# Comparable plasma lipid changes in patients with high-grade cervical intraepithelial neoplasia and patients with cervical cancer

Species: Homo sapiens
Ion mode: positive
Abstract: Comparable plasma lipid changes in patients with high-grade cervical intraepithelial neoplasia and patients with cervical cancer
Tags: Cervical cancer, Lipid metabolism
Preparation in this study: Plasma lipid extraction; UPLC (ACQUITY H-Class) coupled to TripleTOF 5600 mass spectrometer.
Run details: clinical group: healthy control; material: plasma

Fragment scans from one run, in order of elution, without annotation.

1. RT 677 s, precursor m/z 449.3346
intense [>40%] | 59.067, 449.331, 449.340
moderate [10-40%] | 59.063
faint [<10%] | 60.058, 61.020, 88.117, 242.299

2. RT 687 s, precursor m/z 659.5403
intense [>40%] | 659.539
moderate [10-40%] | 313.274, 314.280, 642.524
faint [<10%] | 624.488

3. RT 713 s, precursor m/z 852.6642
intense [>40%] | 794.586, 794.594, 794.614, 852.654, 852.666
moderate [10-40%] | 794.570

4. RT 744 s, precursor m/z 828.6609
intense [>40%] | 770.612, 828.655, 828.663
moderate [10-40%] | 770.585, 770.600

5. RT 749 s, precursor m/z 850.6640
intense [>40%] | 850.654, 850.674
moderate [10-40%] | 790.485, 790.493, 790.501, 790.512, 790.540, 850.666

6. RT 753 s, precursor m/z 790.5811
intense [>40%] | 790.577, 790.589
moderate [10-40%] | 788.096

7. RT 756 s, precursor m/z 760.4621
intense [>40%] | 760.452
moderate [10-40%] | 716.154

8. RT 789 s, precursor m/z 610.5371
intense [>40%] | 610.532, 610.539
faint [<10%] | 355.067, 608.628

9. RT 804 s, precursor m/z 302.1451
intense [>40%] | 302.144
faint [<10%] | 72.067, 285.178, 290.909

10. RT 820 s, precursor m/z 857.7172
intense [>40%] | 799.633, 799.653, 799.661, 799.669, 799.693, 857.716, 857.729

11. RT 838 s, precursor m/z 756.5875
intense [>40%] | 756.587, 756.595
faint [<10%] | 132.149, 337.269, 420.324, 460.281, 615.581

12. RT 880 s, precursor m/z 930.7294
intense [>40%] | 930.717, 930.730
faint [<10%] | 59.063, 922.648

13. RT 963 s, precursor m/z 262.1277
intense [>40%] | 262.126
faint [<10%] | 59.065, 149.023, 157.128, 157.949, 160.988, 162.015, 173.108, 175.125, 177.005, 177.017, 181.085, 186.006, 192.937, 199.059, 202.030, 205.121, 220.937, 245.133

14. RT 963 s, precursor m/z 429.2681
intense [>40%] | 429.266, 429.272
moderate [10-40%] | 59.061

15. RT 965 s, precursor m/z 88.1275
intense [>40%] | 88.112, 88.114, 88.115
moderate [10-40%] | 88.110, 88.111, 88.116

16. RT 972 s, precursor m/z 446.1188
intense [>40%] | 59.063, 430.083, 446.123
moderate [10-40%] | 301.135, 405.222

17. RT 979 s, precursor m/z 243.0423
intense [>40%] | 183.018, 183.024, 243.040
moderate [10-40%] | 141.988, 141.992, 141.998, 165.994, 183.028, 183.977, 184.992, 187.145

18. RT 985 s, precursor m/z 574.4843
intense [>40%] | 59.063, 59.068
moderate [10-40%] | 59.059, 59.072

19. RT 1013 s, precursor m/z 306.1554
intense [>40%] | 306.158
faint [<10%] | 59.064, 59.070, 205.022, 208.049, 220.987

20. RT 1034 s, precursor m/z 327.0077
intense [>40%] | 174.988, 250.999, 327.008
moderate [10-40%] | 98.981, 98.985, 175.000, 233.035, 250.990, 251.010

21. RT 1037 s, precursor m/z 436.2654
intense [>40%] | 436.261, 436.266
moderate [10-40%] | 179.030, 271.970, 377.125, 391.273

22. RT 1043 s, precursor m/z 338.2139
intense [>40%] | 338.214
moderate [10-40%] | 59.060, 59.066, 60.069
faint [<10%] | 60.087, 303.301

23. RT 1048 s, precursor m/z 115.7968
intense [>40%] | 74.098
faint [<10%] | 72.081

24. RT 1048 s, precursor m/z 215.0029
intense [>40%] | 215.002
moderate [10-40%] | 59.063, 156.949, 156.953
faint [<10%] | 59.059, 139.920, 156.942, 157.036, 173.091

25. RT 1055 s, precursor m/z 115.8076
intense [>40%] | 74.098
faint [<10%] | 72.082

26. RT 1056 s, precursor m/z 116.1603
intense [>40%] | 74.098
faint [<10%] | 72.082, 72.087

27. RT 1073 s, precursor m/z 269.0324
intense [>40%] | 186.994, 269.031, 269.036
moderate [10-40%] | 67.058, 104.996, 105.025, 187.031, 226.989

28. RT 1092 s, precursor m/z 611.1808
intense [>40%] | 611.176, 611.183
faint [<10%] | 222.098, 281.042, 282.044, 353.976, 356.069, 371.095, 379.738, 424.879, 425.849, 444.824, 460.845, 486.872, 558.956, 566.948, 581.387, 594.160

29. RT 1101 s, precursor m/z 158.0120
intense [>40%] | 98.973, 98.976, 158.010
moderate [10-40%] | 98.981
faint [<10%] | 54.985, 113.983, 113.991, 141.087

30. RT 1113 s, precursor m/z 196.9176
intense [>40%] | 155.088, 196.918
moderate [10-40%] | 113.032, 152.926, 152.933, 155.079

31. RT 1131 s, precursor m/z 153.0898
intense [>40%] | 59.062, 117.112, 153.088, 153.094
moderate [10-40%] | 59.067, 111.053

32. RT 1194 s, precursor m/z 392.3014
intense [>40%] | 149.020, 149.023, 392.301
moderate [10-40%] | 113.131, 150.022, 150.029, 167.027, 167.035, 168.044, 262.149, 280.158
